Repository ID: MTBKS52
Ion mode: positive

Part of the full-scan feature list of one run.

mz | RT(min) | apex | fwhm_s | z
614.081 | 4.28 | 1.3e1 | 3 | -
1245.138 | 4.29 | 3.2e1 | 4 | -
536.191 | 4.30 | 6.1e1 | 4 | -
594.107 | 4.30 | 2.3e1 | 8 | -
158.006 | 4.31 | 3.6e1 | 6 | -
130.973 | 4.32 | 3.5e1 | 3 | -
593.112 | 4.34 | 2.6e1 | 5 | -
186.953 | 4.34 | 2.6e1 | 2 | -
130.014 | 4.34 | 1.4e1 | 4 | -
535.108 | 4.35 | 5.3e1 | 4 | -
737.100 | 4.35 | 5.0e1 | 6 | -
128.956 | 4.35 | 3.8e1 | 10 | -
612.124 | 4.35 | 1.9e1 | 4 | -
815.166 | 4.35 | 5.7e1 | 2 | -
738.092 | 4.36 | 3.2e1 | 2 | -
111.023 | 4.36 | 3.1e1 | 11 | -
112.019 | 4.36 | 1.6e1 | 7 | -
115.970 | 4.36 | 1.6e1 | 7 | -
141.959 | 4.37 | 2.7e1 | 4 | -
566.132 | 4.38 | 6.3e1 | 5 | -
536.197 | 4.39 | 5.8e1 | 3 | -
578.110 | 4.39 | 1.3e1 | 5 | -
771.154 | 4.40 | 5.9e1 | 4 | -
613.138 | 4.40 | 1.6e1 | 4 | -
840.071 | 4.41 | 3.0e1 | 4 | -
1302.147 | 4.41 | 6.0e1 | 3 | 1
663.068 | 4.41 | 3.6e1 | 5 | -
803.134 | 4.41 | 2.7e1 | 3 | -
177.055 | 4.41 | 2.1e1 | 4 | -
652.073 | 4.41 | 1.8e1 | 4 | -
814.111 | 4.41 | 1.4e1 | 3 | -
801.128 | 4.42 | 6.4e1 | 3 | -
791.164 | 4.42 | 5.3e1 | 4 | -
1464.158 | 4.42 | 4.8e1 | 2 | -
786.143 | 4.42 | 4.5e1 | 4 | -
1271.216 | 4.42 | 2.7e1 | 3 | -
421.038 | 4.42 | 1.5e1 | 4 | -
752.969 | 4.44 | 2.1e1 | 3 | -
804.365 | 4.46 | 6.2e1 | 3 | -
111.026 | 4.46 | 2.3e1 | 5 | -
611.121 | 4.46 | 5.2e1 | 3 | -
468.205 | 4.46 | 4.9e1 | 4 | -
804.703 | 4.46 | 4.3e1 | 3 | -
468.218 | 4.47 | 4.4e1 | 3 | -
475.212 | 4.48 | 2.0e1 | 3 | -
496.184 | 4.49 | 5.5e1 | 4 | -
736.695 | 4.49 | 5.3e1 | 4 | -
737.367 | 4.49 | 4.5e1 | 3 | -
542.171 | 4.49 | 3.8e1 | 4 | -
102.021 | 4.49 | 1.6e1 | 3 | -
497.191 | 4.50 | 3.5e1 | 2 | -
235.181 | 4.50 | 2.5e1 | 3 | -
612.120 | 4.50 | 2.3e1 | 5 | -
130.014 | 4.50 | 1.7e1 | 5 | -
128.958 | 4.51 | 5.1e1 | 14 | -
374.211 | 4.51 | 5.1e1 | 3 | -
186.953 | 4.52 | 2.7e1 | 4 | -
565.125 | 4.52 | 6.9e1 | 6 | -
682.092 | 4.52 | 5.0e1 | 3 | -
677.164 | 4.52 | 2.6e1 | 5 | -
332.203 | 4.53 | 6.2e1 | 3 | -
358.286 | 4.53 | 2.4e1 | 4 | -
280.169 | 4.54 | 2.0e1 | 4 | -
141.962 | 4.55 | 3.2e1 | 11 | -
158.005 | 4.55 | 3.0e1 | 10 | -
130.007 | 4.55 | 1.6e1 | 4 | -
627.120 | 4.56 | 1.6e1 | 2 | -
597.135 | 4.57 | 2.6e1 | 6 | -
344.234 | 4.57 | 1.5e1 | 3 | -
130.970 | 4.58 | 5.0e1 | 17 | -
536.191 | 4.59 | 2.3e1 | 3 | -
429.190 | 4.60 | 1.5e1 | 2 | -
143.119 | 4.60 | 1.5e1 | 3 | -
186.956 | 4.61 | 3.6e1 | 6 | -
130.011 | 4.61 | 1.5e1 | 4 | -
363.126 | 4.62 | 5.9e1 | 3 | -
285.158 | 4.62 | 5.0e1 | 3 | -
680.141 | 4.62 | 2.9e1 | 4 | -
141.957 | 4.62 | 2.7e1 | 5 | -
342.211 | 4.63 | 4.9e1 | 5 | -
112.022 | 4.63 | 1.4e1 | 8 | -
163.134 | 4.63 | 4.1e1 | 4 | -
323.114 | 4.65 | 5.1e1 | 3 | -
341.123 | 4.66 | 7.2e1 | 3 | -
137.063 | 4.66 | 1.8e1 | 3 | -
609.142 | 4.67 | 7.2e1 | 10 | -
578.120 | 4.67 | 2.5e1 | 5 | -
539.186 | 4.67 | 1.5e1 | 4 | -
789.148 | 4.68 | 2.3e1 | 4 | -
423.104 | 4.68 | 1.8e1 | 2 | -
331.140 | 4.69 | 5.1e1 | 3 | -
171.993 | 4.69 | 1.3e1 | 3 | -
287.045 | 4.73 | 3.7e1 | 3 | -
437.978 | 4.74 | 1.4e1 | 4 | -
130.972 | 4.74 | 5.1e1 | 2 | -
448.071 | 4.74 | 4.1e1 | 3 | -
141.965 | 4.74 | 3.3e1 | 4 | -
479.087 | 4.75 | 3.6e1 | 3 | -
699.016 | 4.75 | 2.5e1 | 6 | 3
408.162 | 4.77 | 5.9e1 | 6 | 1
801.172 | 4.78 | 5.0e1 | 4 | -
681.245 | 4.78 | 4.6e1 | 5 | -
676.291 | 4.78 | 3.4e1 | 4 | -
130.013 | 4.78 | 1.9e1 | 10 | -
111.989 | 4.78 | 1.8e1 | 9 | -
578.136 | 4.79 | 2.3e1 | 5 | -
565.122 | 4.81 | 2.8e1 | 6 | -
115.971 | 4.81 | 1.7e1 | 12 | -
596.128 | 4.82 | 3.3e1 | 5 | -
141.961 | 4.82 | 3.3e1 | 9 | -
552.184 | 4.82 | 1.7e1 | 4 | -
450.201 | 4.83 | 5.5e1 | 5 | -
147.046 | 4.84 | 4.3e1 | 3 | -
501.236 | 4.84 | 3.8e1 | 3 | -
1656.199 | 4.85 | 6.0e1 | 3 | -
1654.201 | 4.85 | 5.9e1 | 2 | -
428.047 | 4.85 | 5.5e1 | 3 | -
1623.254 | 4.85 | 2.4e1 | 2 | -
800.130 | 4.85 | 7.5e1 | 4 | -
801.834 | 4.85 | 4.6e1 | 2 | -
1625.223 | 4.86 | 6.6e1 | 4 | -
1293.235 | 4.86 | 5.5e1 | 3 | -
209.153 | 4.86 | 4.3e1 | 4 | -
813.115 | 4.86 | 3.7e1 | 4 | -
774.650 | 4.87 | 5.0e1 | 4 | -
495.121 | 4.87 | 4.3e1 | 4 | -
1624.215 | 4.87 | 3.9e1 | 4 | -
814.132 | 4.87 | 2.1e1 | 6 | -
1595.230 | 4.88 | 6.0e1 | 3 | -
649.049 | 4.88 | 4.1e1 | 4 | -
787.143 | 4.88 | 2.6e1 | 6 | -
414.046 | 4.88 | 2.1e1 | 4 | -
112.020 | 4.88 | 1.5e1 | 14 | -
785.143 | 4.89 | 4.9e1 | 2 | -
648.046 | 4.89 | 4.1e1 | 3 | -
776.060 | 4.89 | 2.6e1 | 4 | -
786.132 | 4.89 | 2.3e1 | 3 | -
1597.208 | 4.89 | 2.0e1 | 3 | -
405.055 | 4.89 | 1.4e1 | 4 | -
128.955 | 4.90 | 5.1e1 | 4 | -
386.116 | 4.90 | 2.7e1 | 3 | -
627.274 | 4.90 | 1.3e1 | 4 | -
509.097 | 4.91 | 7.1e1 | 2 | -
596.129 | 4.92 | 3.2e1 | 8 | -
301.066 | 4.94 | 5.5e1 | 3 | -
207.064 | 4.94 | 3.5e1 | 3 | -
175.150 | 4.94 | 3.4e1 | 3 | -
102.018 | 4.94 | 1.6e1 | 9 | -
991.200 | 4.98 | 6.4e1 | 4 | -
182.190 | 4.98 | 5.5e1 | 4 | -
128.958 | 4.99 | 4.5e1 | 5 | -
111.024 | 4.99 | 4.3e1 | 47 | -
690.148 | 4.99 | 3.0e1 | 3 | -
624.235 | 5.00 | 7.4e1 | 6 | -
487.186 | 5.01 | 6.1e1 | 2 | -
285.161 | 5.01 | 5.2e1 | 3 | -
186.957 | 5.01 | 3.2e1 | 18 | -
672.142 | 5.01 | 3.1e1 | 6 | -
515.144 | 5.01 | 2.0e1 | 5 | -
661.126 | 5.03 | 4.0e1 | 4 | -
209.148 | 5.04 | 4.7e1 | 3 | -
638.138 | 5.04 | 4.1e1 | 5 | -
734.080 | 5.04 | 3.3e1 | 3 | -
102.023 | 5.06 | 1.5e1 | 4 | -
112.022 | 5.07 | 1.5e1 | 8 | -
689.158 | 5.08 | 1.9e1 | 4 | -
130.970 | 5.09 | 5.7e1 | 28 | -
158.003 | 5.09 | 3.0e1 | 9 | -
599.096 | 5.09 | 1.8e1 | 5 | -
447.161 | 5.11 | 4.1e1 | 3 | -
111.991 | 5.11 | 1.8e1 | 10 | -
110.019 | 5.11 | 1.3e1 | 8 | -
177.054 | 5.12 | 2.0e1 | 5 | -
393.181 | 5.14 | 6.8e1 | 5 | -
371.193 | 5.14 | 1.9e1 | 2 | -
285.159 | 5.15 | 3.7e1 | 5 | -
514.248 | 5.16 | 2.0e1 | 4 | -
594.232 | 5.17 | 6.9e1 | 3 | -
1008.688 | 5.17 | 2.0e1 | 6 | -
825.097 | 5.17 | 1.5e1 | 2 | -
799.113 | 5.18 | 6.9e1 | 5 | 1
128.953 | 5.18 | 4.3e1 | 6 | -
655.147 | 5.18 | 3.8e1 | 3 | -
542.276 | 5.18 | 1.8e1 | 4 | -
267.154 | 5.18 | 1.6e1 | 7 | -
520.197 | 5.18 | 2.1e1 | 7 | -
115.970 | 5.19 | 1.7e1 | 13 | -
477.267 | 5.20 | 4.4e1 | 4 | -
110.025 | 5.21 | 1.6e1 | 7 | -
801.177 | 5.23 | 5.1e1 | 4 | -
105.039 | 5.23 | 4.9e1 | 3 | -
123.046 | 5.23 | 3.5e1 | 3 | -
454.196 | 5.23 | 1.9e1 | 5 | -
550.211 | 5.24 | 6.1e1 | 8 | -
130.972 | 5.24 | 4.1e1 | 9 | -
773.176 | 5.24 | 1.3e1 | 6 | -
401.138 | 5.25 | 2.2e1 | 5 | -
858.118 | 5.26 | 5.1e1 | 3 | -
695.168 | 5.26 | 2.1e1 | 5 | -
111.987 | 5.26 | 1.8e1 | 8 | -
878.096 | 5.27 | 1.5e1 | 4 | -
495.414 | 5.29 | 5.6e1 | 4 | -
1478.247 | 5.29 | 1.7e1 | 3 | -
1530.154 | 5.29 | 5.3e1 | 3 | 1
1009.128 | 5.29 | 4.7e1 | 4 | -
634.036 | 5.29 | 1.8e1 | 3 | -
877.102 | 5.29 | 1.6e1 | 4 | -
983.171 | 5.29 | 1.5e1 | 3 | -
551.215 | 5.29 | 1.4e1 | 4 | -
525.096 | 5.30 | 5.3e1 | 3 | -
102.020 | 5.30 | 1.9e1 | 3 | -
565.145 | 5.30 | 1.5e1 | 4 | -
130.969 | 5.33 | 4.9e1 | 4 | -
507.088 | 5.34 | 2.2e1 | 3 | -
815.138 | 5.34 | 5.7e1 | 3 | -
133.104 | 5.34 | 1.9e1 | 3 | -
186.960 | 5.35 | 3.2e1 | 6 | -
695.169 | 5.37 | 2.6e1 | 5 | -
520.195 | 5.38 | 7.5e1 | 7 | -
158.004 | 5.40 | 3.8e1 | 10 | -
130.012 | 5.43 | 1.6e1 | 7 | -
149.026 | 5.44 | 2.4e1 | 4 | -
159.966 | 5.44 | 1.3e1 | 3 | -
492.084 | 5.46 | 1.6e1 | 4 | -
742.126 | 5.48 | 2.0e1 | 3 | -
211.095 | 5.48 | 1.3e1 | 4 | -
110.024 | 5.49 | 1.6e1 | 12 | -
169.977 | 5.49 | 1.4e1 | 6 | -
847.154 | 5.49 | 1.4e1 | 5 | -
695.175 | 5.50 | 2.8e1 | 5 | 1
677.164 | 5.50 | 2.3e1 | 6 | -
115.970 | 5.51 | 1.5e1 | 4 | -
154.989 | 5.51 | 1.5e1 | 6 | -
130.009 | 5.51 | 1.3e1 | 6 | -
331.070 | 5.51 | 5.8e1 | 3 | -
772.171 | 5.52 | 4.4e1 | 4 | 1
339.066 | 5.52 | 3.8e1 | 4 | -
760.148 | 5.53 | 4.1e1 | 5 | -
761.129 | 5.53 | 2.7e1 | 5 | -
737.166 | 5.53 | 1.8e1 | 3 | -
328.281 | 5.57 | 4.2e1 | 3 | -
114.979 | 5.57 | 1.3e1 | 7 | -
271.181 | 5.58 | 1.4e1 | 3 | -
112.961 | 5.60 | 1.6e1 | 4 | -
677.154 | 5.61 | 3.6e1 | 6 | -
112.023 | 5.61 | 1.9e1 | 4 | -
743.164 | 5.62 | 1.7e1 | 3 | -
681.136 | 5.62 | 2.0e1 | 3 | -
468.211 | 5.63 | 3.7e1 | 4 | -
677.163 | 5.63 | 2.2e1 | 6 | -
130.013 | 5.63 | 2.0e1 | 8 | -
130.971 | 5.64 | 6.0e1 | 26 | -
491.094 | 5.64 | 3.5e1 | 3 | -
492.106 | 5.65 | 1.4e1 | 4 | -
599.277 | 5.66 | 4.6e1 | 5 | -
563.259 | 5.67 | 2.6e1 | 4 | -
770.149 | 5.67 | 2.3e1 | 3 | -
111.988 | 5.67 | 2.0e1 | 20 | -
771.174 | 5.68 | 3.4e1 | 3 | -
102.019 | 5.70 | 1.9e1 | 16 | -
791.220 | 5.71 | 5.7e1 | 7 | -
493.106 | 5.71 | 5.3e1 | 6 | 1
739.138 | 5.71 | 3.2e1 | 4 | -
792.235 | 5.72 | 3.4e1 | 3 | -
186.952 | 5.72 | 2.8e1 | 3 | -
519.215 | 5.72 | 1.6e1 | 6 | -
169.976 | 5.72 | 1.3e1 | 5 | -
711.139 | 5.72 | 4.5e1 | 3 | -
357.171 | 5.72 | 3.7e1 | 5 | -
492.084 | 5.73 | 1.7e1 | 5 | -
112.020 | 5.74 | 2.1e1 | 9 | -
461.174 | 5.76 | 3.5e1 | 3 | -
681.170 | 5.76 | 1.8e1 | 3 | -
158.004 | 5.79 | 3.1e1 | 5 | -
568.106 | 5.79 | 1.4e1 | 3 | -
635.248 | 5.80 | 2.7e1 | 3 | -
695.196 | 5.80 | 1.3e1 | 4 | -
926.395 | 5.81 | 1.6e1 | 4 | -
689.178 | 5.83 | 2.1e1 | 3 | -
115.968 | 5.83 | 1.6e1 | 10 | -
1571.739 | 5.84 | 6.5e1 | 5 | -
113.969 | 5.86 | 5.8e1 | 120 | -
112.022 | 5.86 | 2.0e1 | 5 | -
141.963 | 5.88 | 4.4e1 | 40 | -
112.019 | 5.88 | 2.4e1 | 11 | -
801.139 | 5.88 | 1.6e1 | 6 | -
139.039 | 5.90 | 5.1e1 | 3 | -
121.029 | 5.90 | 2.0e1 | 4 | -
110.024 | 5.91 | 1.7e1 | 6 | -
1577.223 | 5.91 | 1.6e1 | 5 | -
689.152 | 5.94 | 3.0e1 | 4 | -
831.167 | 5.94 | 1.9e1 | 4 | -
367.086 | 5.95 | 6.8e1 | 3 | -
186.954 | 5.95 | 3.4e1 | 3 | -
1478.370 | 5.95 | 1.5e1 | 4 | -
745.145 | 5.97 | 5.1e1 | 2 | -
687.145 | 5.98 | 3.6e1 | 5 | -
456.219 | 5.98 | 1.3e1 | 2 | -
193.123 | 6.00 | 2.5e1 | 3 | -
112.023 | 6.00 | 2.5e1 | 4 | -
182.970 | 6.01 | 1.4e1 | 4 | -
570.296 | 6.03 | 1.6e1 | 3 | -
110.021 | 6.03 | 1.5e1 | 18 | -
1048.164 | 6.04 | 2.5e1 | 4 | -
1209.391 | 6.04 | 2.1e1 | 4 | -
186.954 | 6.05 | 4.1e1 | 6 | -
154.986 | 6.05 | 2.1e1 | 5 | -
130.009 | 6.05 | 1.7e1 | 10 | -
102.019 | 6.07 | 1.8e1 | 7 | -
660.147 | 6.10 | 2.1e1 | 5 | -
169.980 | 6.11 | 1.8e1 | 6 | -
630.097 | 6.11 | 2.6e1 | 5 | -
689.148 | 6.12 | 6.1e1 | 5 | -
570.303 | 6.13 | 7.4e1 | 8 | -
130.970 | 6.13 | 5.7e1 | 20 | -
283.142 | 6.15 | 5.5e1 | 6 | -
193.118 | 6.15 | 4.3e1 | 7 | -
817.174 | 6.16 | 1.6e1 | 3 | -
128.956 | 6.16 | 4.9e1 | 47 | -
447.203 | 6.20 | 2.2e1 | 3 | -
130.012 | 6.21 | 1.9e1 | 4 | -
823.270 | 6.22 | 6.6e1 | 5 | -
128.958 | 6.23 | 4.6e1 | 7 | -
269.165 | 6.25 | 2.7e1 | 4 | -
115.078 | 6.25 | 2.6e1 | 5 | -
171.992 | 6.27 | 1.6e1 | 5 | -
115.968 | 6.27 | 1.5e1 | 10 | -
156.967 | 6.27 | 1.3e1 | 6 | -
287.047 | 6.29 | 6.5e1 | 4 | -
158.005 | 6.29 | 3.0e1 | 9 | -
689.158 | 6.30 | 2.5e1 | 5 | -
430.107 | 6.31 | 6.0e1 | 3 | -
481.280 | 6.32 | 5.0e1 | 3 | -
141.965 | 6.32 | 3.7e1 | 6 | -
331.074 | 6.32 | 1.3e1 | 5 | -
179.141 | 6.33 | 4.5e1 | 4 | -
399.183 | 6.33 | 3.5e1 | 4 | -
301.242 | 6.34 | 4.1e1 | 4 | -
111.987 | 6.34 | 2.3e1 | 9 | -
257.221 | 6.34 | 2.0e1 | 2 | -
130.009 | 6.34 | 2.0e1 | 8 | -
481.289 | 6.35 | 4.4e1 | 5 | -
478.122 | 6.35 | 4.4e1 | 2 | -
112.019 | 6.35 | 2.3e1 | 16 | -
169.979 | 6.36 | 1.6e1 | 6 | -
442.243 | 6.37 | 6.4e1 | 4 | -
447.198 | 6.38 | 5.4e1 | 4 | -
111.021 | 6.38 | 5.2e1 | 4 | -
128.957 | 6.38 | 5.0e1 | 5 | -
449.207 | 6.38 | 2.7e1 | 9 | -
111.523 | 6.39 | 1.3e1 | 3 | -
547.255 | 6.40 | 4.2e1 | 5 | -
605.257 | 6.41 | 1.4e1 | 3 | -
195.136 | 6.44 | 5.4e1 | 5 | -
112.021 | 6.44 | 2.5e1 | 15 | -
111.989 | 6.44 | 2.0e1 | 4 | -
729.151 | 6.45 | 4.3e1 | 3 | -
149.136 | 6.45 | 2.9e1 | 4 | -
177.128 | 6.46 | 2.1e1 | 2 | -
141.962 | 6.47 | 3.9e1 | 13 | -
128.954 | 6.48 | 5.8e1 | 14 | -
158.003 | 6.49 | 3.6e1 | 10 | -
405.098 | 6.50 | 5.2e1 | 5 | 1
100.512 | 6.55 | 1.5e1 | 8 | -
130.968 | 6.56 | 5.3e1 | 5 | -
128.958 | 6.56 | 5.0e1 | 3 | -
186.956 | 6.57 | 4.2e1 | 11 | -
133.105 | 6.57 | 1.4e1 | 5 | -
191.141 | 6.57 | 1.4e1 | 5 | -
154.989 | 6.60 | 2.3e1 | 8 | -
113.968 | 6.60 | 6.1e1 | 42 | -
110.023 | 6.61 | 1.9e1 | 26 | -
115.972 | 6.63 | 2.2e1 | 10 | -
158.002 | 6.64 | 3.5e1 | 4 | -
764.348 | 6.65 | 3.0e1 | 5 | -
301.241 | 6.65 | 1.9e1 | 5 | -
549.269 | 6.66 | 5.7e1 | 5 | -
567.278 | 6.66 | 3.6e1 | 5 | -
729.305 | 6.66 | 2.2e1 | 4 | -
117.937 | 6.66 | 1.4e1 | 4 | -
115.966 | 6.67 | 1.4e1 | 7 | -
100.516 | 6.68 | 1.3e1 | 5 | -
128.955 | 6.69 | 5.1e1 | 21 | -
156.966 | 6.69 | 1.4e1 | 5 | -
141.964 | 6.73 | 3.8e1 | 18 | -
158.006 | 6.75 | 3.4e1 | 8 | -
102.020 | 6.75 | 1.7e1 | 6 | -
115.971 | 6.78 | 1.5e1 | 7 | -
130.013 | 6.81 | 2.2e1 | 27 | -
285.157 | 6.83 | 2.0e1 | 3 | -
130.970 | 6.84 | 5.9e1 | 54 | -
130.009 | 6.87 | 2.2e1 | 4 | -
186.954 | 6.88 | 4.2e1 | 4 | -
115.970 | 6.88 | 1.8e1 | 5 | -
154.990 | 6.89 | 1.4e1 | 3 | -
111.990 | 6.92 | 2.2e1 | 11 | -
114.971 | 6.94 | 1.3e1 | 6 | -
102.018 | 6.95 | 1.7e1 | 5 | -
112.020 | 6.96 | 2.9e1 | 12 | -
271.050 | 6.96 | 1.5e1 | 4 | -
